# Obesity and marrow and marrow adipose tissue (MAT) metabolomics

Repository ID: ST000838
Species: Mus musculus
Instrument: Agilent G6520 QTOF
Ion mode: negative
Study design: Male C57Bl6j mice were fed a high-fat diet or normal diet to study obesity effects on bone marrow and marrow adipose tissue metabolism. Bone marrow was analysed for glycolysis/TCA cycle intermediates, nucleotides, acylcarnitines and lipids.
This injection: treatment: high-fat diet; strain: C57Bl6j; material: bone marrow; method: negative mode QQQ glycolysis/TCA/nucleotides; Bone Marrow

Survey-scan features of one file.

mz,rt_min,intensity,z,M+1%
611.144,22.31,1.4e3,-,-
698.054,22.34,1.6e3,-,-
234.920,22.37,2.2e3,-,-
766.110,22.39,5.1e3,1,31
382.551,22.39,3.8e3,2,24
442.017,22.39,2.5e3,1,18
433.296,22.39,1.6e3,1,32
207.070,22.42,1.8e3,-,-
370.871,22.42,1.5e3,-,-
467.041,22.46,2.5e3,-,-
234.922,22.47,2.9e3,-,-
466.545,22.51,2.6e3,-,-
347.043,22.57,2.7e3,-,-
346.057,22.57,1.8e3,-,-
174.041,22.57,1.3e3,-,-
914.895,22.59,1.6e3,2,86
191.019,22.64,2.1e3,-,-
288.910,22.72,5.7e3,-,-
364.890,22.72,3.9e3,-,-
366.888,22.74,1.9e3,-,-
497.569,22.76,3.4e3,2,41
325.020,22.76,2.3e3,-,-
488.283,22.76,1.2e3,-,-
312.907,22.77,1.8e3,-,-
59.014,22.82,2.1e3,-,-
174.953,22.82,1.7e3,-,-
463.265,22.82,1.3e3,-,-
426.023,22.89,2.8e3,-,-
498.060,22.89,1.7e3,-,-
535.089,22.99,1.5e3,-,-
347.044,23.02,1.7e3,-,-
59.014,23.07,1.5e3,-,-
336.899,23.19,2.8e3,-,-
433.296,23.19,1.5e3,-,-
463.267,23.37,1.3e3,-,-
958.881,23.39,2.0e3,2,97
281.249,23.40,1.9e3,-,-
638.916,23.40,1.2e3,-,-
255.233,23.43,5.0e3,-,-
234.923,23.43,2.8e3,-,-
654.100,23.47,1.8e3,-,-
654.596,23.60,1.3e3,-,-
128.035,23.63,6.1e3,1,12
370.870,23.67,1.8e3,-,-
631.566,23.68,1.4e3,2,44
173.958,23.68,1.4e3,-,-
366.888,23.70,1.8e3,-,-
643.078,23.70,1.2e3,-,-
59.014,23.77,1.3e3,-,-
128.035,23.87,6.3e3,-,-
283.265,23.88,4.1e3,-,-
281.249,23.88,1.7e3,-,-
207.069,23.88,1.4e3,-,-
489.279,23.88,1.3e3,1,29
174.953,23.90,1.4e3,-,-
292.892,23.93,4.1e3,-,-
255.233,23.95,5.0e3,-,-
505.990,24.02,3.2e3,1,19
312.908,24.02,1.6e3,-,-
255.233,24.21,4.3e3,-,-
175.042,24.23,2.4e3,-,-
128.036,24.35,5.7e3,-,-
283.265,24.35,3.8e3,1,23
396.866,24.35,1.8e3,-,-
281.249,24.35,1.7e3,-,-
255.234,24.36,4.3e3,1,16
234.923,24.38,2.5e3,-,-
174.955,24.38,1.5e3,-,-
128.035,24.61,5.5e3,-,-
255.234,24.61,4.2e3,-,-
283.265,24.61,3.3e3,-,-
281.249,24.61,1.5e3,-,-
461.268,24.79,1.3e3,-,-
59.014,25.08,1.3e3,-,-
283.265,25.09,2.8e3,1,19
396.866,26.80,1.4e3,-,-
312.906,26.82,1.5e3,-,-
154.947,26.92,5.6e3,-,-
280.984,26.95,1.8e3,-,-
407.282,26.98,2.6e3,-,-
487.285,27.03,6.0e3,-,-
503.278,27.03,2.0e3,-,-
173.958,27.03,1.6e3,-,-
530.321,27.03,1.3e3,-,-
489.280,27.05,3.1e3,-,-
462.271,27.05,1.7e3,-,-
174.956,27.05,1.4e3,-,-
330.980,27.07,2.3e3,-,-
380.977,27.08,3.0e3,-,-
230.986,27.08,1.9e3,-,-
515.285,27.08,1.3e3,-,-
197.807,27.12,1.4e3,-,-
209.934,27.12,1.2e3,-,-
461.271,27.13,5.1e3,-,-
488.286,27.13,2.1e3,-,-
444.971,27.13,1.3e3,-,-
463.269,27.15,2.2e3,-,-
430.974,27.15,1.8e3,-,-
433.297,27.17,3.4e3,-,-
339.034,27.18,1.4e3,-,-
